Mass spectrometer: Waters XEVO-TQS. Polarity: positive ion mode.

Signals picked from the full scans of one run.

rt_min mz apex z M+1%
2.19 199.068 3.9e6 - -
2.22 178.650 4.4e6 - -
2.22 194.844 4.2e6 - -
2.29 163.417 4.8e6 - -
2.29 124.118 4.1e6 - -
2.29 142.679 3.9e6 - -
2.31 142.551 4.6e6 - -
2.31 87.955 4.2e6 - -
2.32 127.830 4.7e6 - -
2.32 127.894 4.3e6 - -
2.32 97.620 4.0e6 - -
2.34 129.878 4.0e6 - -
2.36 96.276 4.7e6 - -
2.36 145.048 4.5e6 - -
2.36 121.430 4.2e6 - -
2.36 144.536 3.9e6 - -
2.37 301.860 7.4e6 - -
2.37 302.116 4.9e6 - -
2.39 301.732 5.4e6 - -
2.39 301.796 4.8e6 - -
2.39 301.668 4.4e6 - -
2.39 117.653 4.4e6 - -
2.39 148.376 4.4e6 - -
2.39 301.988 4.2e6 - -
2.39 179.034 4.0e6 - -
2.41 301.924 5.7e6 - -
2.41 302.180 4.8e6 - -
2.41 116.373 4.6e6 - -
2.42 178.906 4.8e6 - -
2.44 301.028 4.2e6 - -
2.44 159.257 4.1e6 - -
2.46 128.022 4.5e6 - -
2.46 117.973 4.1e6 - -
2.46 129.750 3.9e6 - -
2.47 102.036 4.2e6 - -
2.49 100.052 2.3e7 - -
2.49 99.924 2.2e7 - -
2.49 99.796 2.2e7 - -
2.49 99.988 2.1e7 - -
2.49 100.116 2.1e7 - -
2.49 99.860 2.1e7 - -
2.49 99.732 1.9e7 - -
2.49 99.604 1.9e7 - -
2.49 100.244 1.9e7 - -
2.49 99.668 1.8e7 - -
2.49 99.540 1.7e7 - -
2.49 100.308 1.6e7 - -
2.49 99.476 1.3e7 - -
2.49 100.372 1.0e7 - -
2.49 111.317 4.2e6 - -
2.49 115.925 4.0e6 - -
2.51 100.180 2.2e7 - -
2.51 199.388 4.4e6 - -
2.52 123.798 4.0e6 - -
2.54 142.167 5.3e6 - -
2.54 60.625 4.6e6 - -
2.54 300.708 4.0e6 - -
2.54 200.220 4.0e6 - -
2.56 202.076 5.6e6 - -
2.56 201.820 5.5e6 - -
2.56 61.201 4.5e6 - -
2.56 183.451 4.1e6 - -
2.56 144.792 4.0e6 - -
2.57 201.948 8.1e6 - -
2.57 201.884 6.5e6 - -
2.57 202.012 6.1e6 - -
2.57 202.140 5.5e6 - -
2.57 200.156 5.4e6 - -
2.57 201.756 5.1e6 - -
2.57 201.692 4.8e6 - -
2.57 202.268 4.7e6 - -
2.57 128.214 4.5e6 - -
2.57 201.628 4.1e6 - -
2.59 178.714 5.1e6 - -
2.62 87.891 5.1e6 - -
2.64 127.958 5.2e6 - -
2.66 123.926 4.6e6 - -
2.67 199.452 4.4e6 - -
2.69 144.984 4.3e6 - -
2.71 122.326 4.0e6 - -
2.72 117.845 5.4e6 - -
2.74 127.894 4.7e6 - -
2.74 163.353 4.6e6 - -
2.74 97.812 4.3e6 - -
2.74 104.212 4.2e6 - -
2.74 128.150 4.1e6 - -
2.76 60.945 5.6e6 - -
2.76 118.229 4.2e6 - -
2.77 300.644 4.2e6 - -
2.81 140.695 4.0e6 - -
2.82 300.708 4.3e6 - -
2.82 119.318 3.9e6 - -
2.84 191.323 4.5e6 - -
2.86 300.772 5.9e6 - -
2.91 198.876 5.0e6 - -
2.92 100.052 3.9e6 - -
2.94 116.053 4.2e6 - -
2.96 123.798 4.9e6 - -
2.96 145.048 4.1e6 - -
2.96 142.231 4.0e6 - -
2.99 179.162 5.1e6 - -
3.02 149.976 5.4e6 - -
3.04 117.781 5.3e6 - -
3.04 164.377 4.1e6 - -
3.04 149.272 4.0e6 - -
3.07 97.684 4.5e6 - -
3.07 123.990 4.0e6 - -
3.09 163.545 5.4e6 - -
3.09 163.289 4.4e6 - -
3.09 98.260 4.1e6 - -
3.09 149.912 4.1e6 - -
3.11 128.150 4.1e6 - -
3.12 163.417 5.3e6 - -
3.12 117.717 4.2e6 - -
3.14 130.198 3.9e6 - -
3.16 98.196 3.9e6 - -
3.17 142.935 4.8e6 - -
3.19 142.871 5.1e6 - -
3.19 159.257 4.5e6 - -
3.19 110.485 4.0e6 - -
3.19 144.792 4.0e6 - -
3.21 149.784 3.9e6 - -
3.22 60.817 4.6e6 - -
3.24 99.988 5.3e6 - -
3.24 144.920 4.6e6 - -
3.26 60.561 4.3e6 - -
3.26 117.973 4.2e6 - -
3.28 97.236 5.5e6 - -
3.28 123.734 4.2e6 - -
3.29 60.625 4.7e6 - -
3.29 142.999 4.4e6 - -
3.31 199.004 4.3e6 - -
3.33 142.743 5.3e6 - -
3.33 115.989 4.3e6 - -
3.34 143.127 4.9e6 - -
3.34 121.430 4.0e6 - -
3.36 160.409 5.0e6 - -
3.36 88.083 4.3e6 - -
3.38 181.211 4.7e6 - -
3.38 128.022 4.4e6 - -
3.38 300.836 4.1e6 - -
3.38 101.844 4.0e6 - -
3.39 300.772 4.7e6 - -
3.39 118.934 4.1e6 - -
3.41 300.964 5.5e6 - -
3.41 300.644 5.3e6 - -
3.41 183.515 4.8e6 - -
3.41 142.231 4.5e6 - -
3.41 98.324 4.3e6 - -
3.43 199.516 4.1e6 - -
3.43 181.979 4.0e6 - -
3.44 180.442 5.7e6 - -
3.44 142.487 4.7e6 - -
3.44 127.702 4.4e6 - -
3.44 282.787 4.2e6 - -
3.44 193.243 4.0e6 - -
3.46 98.004 5.4e6 - -
3.51 98.132 4.3e6 - -
3.51 144.920 4.2e6 - -
3.53 148.440 4.6e6 - -
3.53 300.708 4.3e6 - -
3.53 123.798 4.2e6 - -
3.54 141.399 4.1e6 - -
3.56 145.048 5.5e6 - -
3.58 161.497 4.3e6 - -
3.63 198.684 4.5e6 - -
3.66 88.019 4.3e6 - -
3.66 141.463 4.2e6 - -
3.66 283.171 4.1e6 - -
3.66 198.620 4.0e6 - -
3.68 142.231 4.0e6 - -
3.69 301.028 5.2e6 - -
3.69 97.812 4.6e6 - -
3.71 162.393 5.1e6 - -
3.71 178.906 4.4e6 - -
3.71 282.851 4.2e6 - -
3.73 123.926 4.3e6 - -
3.74 184.283 4.1e6 - -
3.74 178.778 4.0e6 - -
3.76 87.379 5.4e6 - -
3.76 97.620 4.8e6 - -
3.78 301.092 4.9e6 - -
3.79 133.975 3.9e6 - -
3.81 142.551 4.2e6 - -
3.84 100.052 4.1e6 - -
3.86 142.807 5.0e6 - -
3.86 178.586 4.6e6 - -
3.86 127.894 4.4e6 - -
3.86 133.783 4.2e6 - -
3.89 115.861 4.4e6 - -
3.91 163.289 5.3e6 - -
3.91 87.763 3.9e6 - -
3.94 193.243 5.3e6 - -
3.94 199.516 4.2e6 - -
3.94 179.034 4.1e6 - -
3.96 97.748 5.1e6 - -
3.96 200.156 5.0e6 - -
3.96 144.856 4.3e6 - -
3.98 123.862 5.2e6 - -
3.98 145.048 4.4e6 - -
